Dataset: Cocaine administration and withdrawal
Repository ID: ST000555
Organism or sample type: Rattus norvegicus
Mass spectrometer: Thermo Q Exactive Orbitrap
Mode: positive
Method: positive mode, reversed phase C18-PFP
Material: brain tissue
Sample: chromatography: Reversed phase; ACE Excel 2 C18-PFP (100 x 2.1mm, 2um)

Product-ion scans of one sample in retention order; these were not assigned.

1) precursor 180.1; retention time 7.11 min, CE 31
++++ (>70%): 133.1	134.2	162.0	163.1
+++ (30-70%): 150.9
++ (10-30%): 132.2	135.2	152.1	161.1
+ (<10%): 147.1

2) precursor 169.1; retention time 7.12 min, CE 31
++++ (>70%): 141.1	151.1
++ (10-30%): 123.1	150.3
+ (<10%): 107.2	109.1	140.1	152.1

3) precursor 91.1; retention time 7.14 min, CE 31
++++ (>70%): 73.1

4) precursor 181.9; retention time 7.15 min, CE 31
++++ (>70%): 134.1
+++ (30-70%): 133.1	135.1	163.9
++ (10-30%): 163.3
+ (<10%): 136.1	162.0

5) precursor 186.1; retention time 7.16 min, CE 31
++++ (>70%): 170.1
+++ (30-70%): 110.2	167.1	169.1
++ (10-30%): 95.0	120.0	139.1	142.9	157.2	168.3

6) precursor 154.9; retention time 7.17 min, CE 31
++++ (>70%): 135.9	137.1
+++ (30-70%): 109.1
++ (10-30%): 93.2	95.2	110.0	127.2
+ (<10%): 108.1	113.1	126.1

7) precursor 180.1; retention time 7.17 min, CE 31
++++ (>70%): 133.1	134.1	162.0	163.1
+++ (30-70%): 151.0
++ (10-30%): 135.2	152.1	161.0
+ (<10%): 123.0	146.8

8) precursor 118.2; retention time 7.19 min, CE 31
++++ (>70%): 72.1
++ (10-30%): 75.0	100.0	101.1
+ (<10%): 59.1	71.2	90.1	118.2

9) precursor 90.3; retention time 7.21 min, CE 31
++++ (>70%): 72.1
+++ (30-70%): 62.1
++ (10-30%): 61.4	73.1
+ (<10%): 90.1

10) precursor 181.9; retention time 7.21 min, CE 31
++++ (>70%): 134.1	164.0
+++ (30-70%): 133.2	135.1
++ (10-30%): 163.3
+ (<10%): 136.2	153.1	162.0

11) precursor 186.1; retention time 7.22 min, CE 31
++++ (>70%): 170.1
+++ (30-70%): 110.0	167.1	168.2	169.1
++ (10-30%): 120.1	139.2	142.9	157.1
+ (<10%): 95.1

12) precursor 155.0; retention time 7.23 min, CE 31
++++ (>70%): 137.1
+++ (30-70%): 109.2	136.0
++ (10-30%): 93.2	95.1	110.2	127.2
+ (<10%): 108.2	113.2	126.1
